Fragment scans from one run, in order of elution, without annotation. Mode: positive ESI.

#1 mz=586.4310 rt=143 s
116.058 5
117.086 12
133.082 100
134.083 9
135.096 7
155.174 17
161.106 6
175.088 4
177.106 54
178.108 7
181.217 4
195.117 6
199.200 25
200.198 6
221.129 11
224.151 4
243.223 16
249.034 7
283.167 6
287.248 13
309.181 4
327.195 6
371.214 8
378.813 4
415.237 29
416.231 5
419.314 4
481.355 6
525.375 5
558.003 7
569.400 18
570.402 7
583.359 21
584.364 30
584.427 4
586.427 8

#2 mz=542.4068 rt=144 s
92.047 3
95.001 4
113.923 3
117.087 7
133.081 100
134.086 11
135.095 3
155.174 20
156.178 5
161.110 4
177.106 73
178.111 7
195.118 6
198.066 4
199.197 22
221.130 18
222.135 5
243.224 18
244.226 4
265.157 4
287.251 14
288.255 6
309.175 3
310.183 5
327.187 9
349.278 4
371.212 22
372.220 6
437.334 5
481.358 6
525.378 24
526.382 6
539.333 14
540.336 8
542.408 8

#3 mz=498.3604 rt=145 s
103.030 8
131.057 5
133.076 48
134.081 9
147.056 4
155.170 16
156.184 5
168.882 8
177.097 23
178.102 10
178.944 4
183.089 4
197.108 4
199.189 8
200.192 4
205.979 5
207.002 4
221.122 10
239.128 10
243.218 6
268.896 4
283.154 8
287.239 7
317.175 4
326.848 5
327.174 21
328.173 6
338.939 5
405.096 4
413.262 4
417.150 5
419.195 5
455.260 7
481.337 8
495.288 100
496.293 36

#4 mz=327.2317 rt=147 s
95.079 4
105.061 4
115.962 6
117.058 4
124.083 4
126.940 4
132.990 4
133.098 5
142.111 4
148.925 4
155.993 5
158.997 5
161.101 4
162.981 5
163.136 4
165.104 5
184.190 3
186.216 4
192.860 4
215.876 7
219.878 4
220.853 7
228.879 4
234.884 4
243.867 8
245.882 4
247.021 5
247.862 4
255.157 4
263.214 4
268.283 4
271.744 4
275.985 4
285.268 4
325.171 4
327.231 100

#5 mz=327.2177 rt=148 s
91.048 11
109.090 20
115.957 10
119.005 9
135.109 7
149.007 13
151.101 8
153.108 9
165.097 7
169.055 9
170.025 10
172.058 7
184.190 8
191.161 11
192.859 8
194.853 9
196.956 8
198.819 8
198.897 8
201.863 9
203.161 11
208.870 10
212.981 7
217.788 9
228.007 7
230.880 10
233.870 7
235.124 9
235.873 9
243.870 11
244.882 7
268.268 7
281.722 11
310.276 7
325.191 7
327.217 100

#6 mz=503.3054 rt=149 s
71.883 3
121.057 3
132.090 2
133.068 2
142.046 3
149.082 2
150.120 3
184.865 2
191.907 3
208.901 2
218.034 3
247.181 2
256.157 3
259.156 3
261.102 2
284.847 2
297.100 2
315.917 2
335.081 2
336.077 3
337.099 4
365.013 2
386.339 2
387.235 2
399.088 3
405.028 3
421.184 3
431.431 3
440.102 3
442.099 3
455.119 2
460.117 3
487.299 3
501.261 5
501.290 5
503.306 100

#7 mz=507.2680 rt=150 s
52.072 8
119.073 8
121.089 7
136.111 8
156.951 7
162.889 7
171.047 10
177.974 9
199.070 9
200.999 7
202.982 8
207.003 7
240.937 8
261.082 7
266.057 8
271.061 7
278.056 9
280.055 7
284.949 8
312.125 7
336.088 8
343.030 7
348.804 7
381.136 7
402.090 7
407.067 7
424.097 9
425.101 9
442.106 9
443.094 10
447.061 8
504.297 59
504.401 7
505.303 17
505.754 7
507.269 100

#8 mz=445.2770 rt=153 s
101.137 5
118.083 6
153.084 4
156.089 4
175.147 4
177.147 5
183.058 4
195.030 5
216.002 4
226.943 4
229.941 5
231.121 4
234.120 4
240.060 4
241.192 5
264.972 4
270.069 4
274.069 5
276.100 5
277.095 100
278.096 11
301.072 4
301.134 4
306.094 4
351.149 4
362.947 4
383.228 5
385.239 6
390.284 4
399.210 5
400.267 4
408.192 4
425.172 4
443.276 12
443.318 7
445.283 59

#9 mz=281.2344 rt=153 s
91.049 8
95.082 8
97.065 9
103.124 7
109.096 7
119.079 8
131.983 7
135.110 13
145.958 7
147.000 9
148.028 6
148.966 7
149.017 100
149.124 12
150.023 17
153.116 6
163.143 6
173.873 6
183.096 6
185.067 7
187.852 6
189.865 6
190.868 7
191.861 6
200.859 7
205.060 8
206.883 6
207.203 6
213.879 10
218.863 6
226.249 7
228.853 12
231.888 6
235.100 6
244.908 7
279.263 9

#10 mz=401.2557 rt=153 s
98.958 18
108.918 22
113.958 18
115.960 36
117.952 26
126.962 42
131.969 33
147.005 19
149.126 27
156.995 19
159.963 24
189.953 18
195.041 17
200.987 21
203.036 17
231.010 19
233.071 100
246.918 23
248.016 17
269.991 19
285.943 17
286.924 20
290.926 17
291.934 18
296.274 32
311.278 78
313.849 19
313.919 19
346.971 20
347.975 18
349.936 18
350.928 19
372.944 18
374.950 18
399.255 42
399.284 54

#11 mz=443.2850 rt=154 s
128.053 3
141.969 3
145.043 3
147.998 2
153.021 3
154.977 3
155.098 3
170.964 3
173.008 3
174.087 3
174.993 3
197.063 3
203.096 3
208.170 2
213.887 3
219.008 3
234.892 3
238.077 3
257.102 3
260.848 3
271.147 2
277.100 15
287.831 3
301.178 3
310.123 3
327.236 2
329.202 3
358.142 2
376.727 3
383.230 2
397.278 3
406.948 3
410.279 3
441.252 3
441.307 2
443.287 100

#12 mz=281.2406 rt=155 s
97.063 11
109.100 11
113.960 8
121.020 10
122.026 9
123.044 13
131.090 12
131.995 8
134.103 10
135.082 10
135.111 10
149.020 100
149.135 10
150.023 40
157.060 10
166.033 9
166.164 9
169.973 10
170.149 9
171.027 8
175.151 10
180.919 10
190.866 20
196.909 9
200.863 15
201.040 9
201.161 11
218.990 11
221.877 9
225.116 11
226.894 9
231.894 19
249.903 9
260.226 10
264.098 9
281.243 10

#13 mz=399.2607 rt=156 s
95.082 4
107.028 4
109.099 4
115.962 13
116.968 4
117.958 6
126.954 8
128.960 7
140.986 4
141.028 4
141.972 4
172.974 4
174.011 5
184.882 5
190.023 5
194.128 4
204.942 4
204.962 5
227.965 4
233.079 7
242.026 5
246.964 4
263.956 4
283.883 4
296.288 4
304.783 5
311.292 7
312.161 4
312.290 4
316.125 4
331.948 7
336.981 4
365.094 4
365.162 4
393.966 5
399.262 100

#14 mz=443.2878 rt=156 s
110.104 11
126.972 14
133.082 15
134.962 12
145.950 11
147.037 11
158.967 10
159.976 11
160.868 15
172.131 13
173.008 12
176.984 17
189.005 12
198.035 12
198.996 10
206.039 13
225.066 11
265.888 11
277.101 52
290.980 11
297.037 10
299.801 12
305.111 11
311.077 11
313.124 11
317.136 15
324.847 15
334.301 10
343.222 14
355.837 12
385.154 10
386.282 11
399.139 11
418.946 11
421.235 11
443.286 100

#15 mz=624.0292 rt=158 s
331.952 3
393.967 4
455.982 3
475.988 5
477.987 5
540.002 14
558.013 4
622.026 100
624.028 4

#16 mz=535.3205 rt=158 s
149.134 9
157.113 12
158.004 9
170.054 9
183.064 9
213.015 10
245.079 9
254.932 10
277.044 9
282.817 10
283.262 10
289.106 9
299.231 10
306.235 9
320.820 10
339.165 10
345.244 11
349.006 9
358.301 10
365.039 12
365.152 28
371.160 9
406.266 9
409.056 10
413.319 29
441.847 9
471.057 13
485.831 9
494.315 14
497.152 9
527.670 9
532.351 12
532.391 10
533.007 10
533.359 100
535.318 64

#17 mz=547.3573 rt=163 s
113.056 5
132.093 5
133.079 5
135.114 4
147.116 5
154.001 4
160.973 5
163.144 4
170.056 4
189.081 4
194.925 4
199.138 4
218.179 4
239.132 5
257.092 4
282.897 4
284.186 4
293.987 4
303.029 4
319.887 5
345.313 4
355.182 5
371.212 5
380.113 4
381.140 5
402.702 6
410.389 5
493.980 5
501.714 5
509.267 4
528.453 5
545.339 7
545.384 7
545.459 11
545.809 6
547.358 100

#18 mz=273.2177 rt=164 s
54.952 8
91.052 8
97.065 9
107.084 9
109.100 24
111.077 14
117.882 8
121.063 8
121.099 12
135.086 8
140.994 8
145.101 22
149.093 19
155.088 10
157.100 8
163.109 12
172.125 9
173.130 18
175.146 8
183.053 9
188.122 13
189.120 12
189.161 13
190.161 9
191.142 8
192.083 9
201.161 29
215.140 15
218.123 8
231.175 9
246.212 8
254.268 8
255.207 9
258.196 27
259.200 9
273.216 100

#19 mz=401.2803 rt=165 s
102.964 9
116.973 19
117.957 8
119.961 11
121.948 8
125.032 10
130.962 8
149.107 9
162.946 9
163.002 7
173.039 7
182.186 7
188.999 8
191.984 8
197.987 7
209.023 9
219.055 8
219.108 10
233.078 13
267.127 10
268.164 8
289.145 7
306.978 10
310.306 11
313.285 8
315.157 8
323.218 8
327.978 10
335.006 9
338.329 8
353.665 9
364.316 9
379.991 8
394.191 9
399.265 11
401.281 100

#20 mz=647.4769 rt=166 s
89.956 6
97.039 8
126.001 6
133.087 6
177.056 7
188.023 7
192.148 7
201.055 6
203.092 6
215.030 6
240.092 7
242.848 6
245.996 6
270.326 6
270.945 6
280.147 6
280.979 6
284.812 6
310.157 10
310.284 6
311.203 6
314.064 6
332.171 6
335.232 7
342.974 7
343.245 6
345.885 6
350.864 6
353.292 6
468.282 7
510.371 6
521.700 6
533.021 6
575.888 7
644.507 6
647.476 100

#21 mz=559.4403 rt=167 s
149.139 4
154.978 3
183.074 4
184.940 4
203.136 4
239.161 4
242.001 3
256.922 4
275.246 4
277.024 4
283.183 4
284.277 4
293.238 4
303.203 5
310.291 4
316.032 4
321.248 4
322.232 4
325.265 4
342.205 4
360.189 4
361.185 4
381.171 4
385.316 5
385.362 4
391.148 4
423.182 3
430.332 5
435.834 4
457.357 4
463.042 4
552.880 4
557.406 8
557.427 5
557.510 9
559.438 100

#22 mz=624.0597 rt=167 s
393.987 4
456.004 3
476.011 3
478.006 7
540.027 15
558.038 5
622.055 100

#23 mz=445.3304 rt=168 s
123.116 9
149.029 13
149.145 11
152.977 7
161.794 8
180.167 9
186.929 8
189.133 8
192.129 9
199.083 10
205.058 10
208.089 8
210.078 11
211.186 10
224.079 8
225.003 10
229.202 8
235.142 9
235.215 10
248.100 10
259.106 9
275.098 8
277.080 8
277.116 19
279.115 9
289.171 8
331.287 9
368.220 8
385.132 9
406.198 8
410.282 8
442.424 10
443.234 12
443.342 11
443.444 9
445.330 100

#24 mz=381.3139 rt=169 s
56.942 17
91.058 17
93.074 21
101.084 17
111.041 16
121.013 16
130.987 18
135.015 18
135.971 18
138.137 16
145.051 16
147.119 19
149.024 18
150.983 16
152.091 16
172.017 20
172.046 19
177.089 20
177.171 17
184.897 16
186.995 18
193.079 18
198.962 17
199.044 23
209.106 17
212.244 32
214.262 100
238.164 17
256.178 18
335.309 17
336.143 17
338.355 17
339.242 26
379.263 23
379.302 31
381.312 57

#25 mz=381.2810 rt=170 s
100.074 41
111.037 34
111.109 27
113.056 27
121.055 30
125.092 38
129.047 34
133.096 32
139.104 29
139.143 32
144.964 35
160.983 28
163.152 42
168.975 36
171.110 30
173.112 27
212.192 32
212.230 33
214.241 100
215.060 29
247.244 34
251.222 40
253.051 34
280.216 34
293.183 28
299.045 32
309.142 27
309.174 35
313.213 41
320.317 29
321.318 30
338.326 27
343.207 34
352.224 31
365.288 34
372.274 30

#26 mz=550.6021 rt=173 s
97.094 4
101.065 5
109.098 3
127.029 3
139.082 3
144.074 3
151.140 4
158.958 4
166.086 4
171.994 8
178.966 4
186.069 4
192.043 4
194.952 4
211.087 3
222.939 3
253.097 3
268.820 3
279.150 4
290.096 4
298.329 6
299.341 4
308.240 3
311.277 3
324.782 3
327.205 5
339.163 3
374.292 3
377.178 4
381.136 10
381.280 6
435.185 3
544.632 3
547.355 18
548.361 20
550.602 100

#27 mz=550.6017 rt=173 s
133.086 4
174.971 3
184.880 4
188.083 3
206.058 3
215.002 4
216.033 5
219.203 4
229.917 4
244.826 4
244.901 4
245.016 3
294.029 3
298.330 9
309.931 3
313.168 3
346.127 4
363.287 4
380.125 3
381.140 7
382.137 7
391.066 4
392.758 3
403.354 4
459.287 3
471.236 4
490.920 3
495.205 4
497.247 4
498.471 3
546.228 6
547.356 14
548.359 26
548.511 6
548.817 3
550.599 100

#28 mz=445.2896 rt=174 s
91.049 7
109.065 10
115.961 6
122.097 9
140.044 8
150.072 7
156.972 9
169.922 8
175.070 6
195.127 6
230.895 9
232.950 7
241.090 7
272.869 7
277.062 7
277.090 29
305.221 8
309.106 8
309.907 7
311.115 6
326.931 8
332.253 9
340.162 8
349.293 8
354.210 6
359.173 8
391.313 6
398.456 6
399.157 7
399.237 7
401.177 7
422.315 9
443.201 7
443.269 7
443.326 14
445.293 100

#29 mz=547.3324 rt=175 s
91.044 5
107.957 6
135.069 6
135.106 5
140.053 5
153.950 6
164.049 5
179.172 7
185.095 4
189.108 5
198.972 5
214.998 5
221.183 5
223.091 5
231.118 5
233.165 5
243.885 5
244.115 5
277.193 5
283.196 5
288.134 5
300.057 5
310.987 4
325.184 5
351.219 5
360.060 6
380.109 5
381.120 12
381.192 7
385.200 6
490.733 5
528.436 5
531.461 6
545.331 8
545.433 5
547.330 100

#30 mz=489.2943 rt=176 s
126.964 10
134.048 9
135.016 8
137.135 10
149.131 11
151.998 11
153.113 10
163.030 10
199.096 9
214.075 8
236.984 10
240.939 8
245.047 8
257.990 9
259.022 10
273.131 10
274.098 9
302.130 8
305.133 9
320.171 12
320.758 9
321.105 33
322.116 8
351.124 8
363.129 10
363.652 10
375.155 8
432.353 8
472.483 9
485.332 9
486.296 11
486.362 8
486.713 9
487.276 17
487.324 9
489.298 100

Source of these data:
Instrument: maXis
Run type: blank
Method: organic extract, maXis
Study: Human dataset
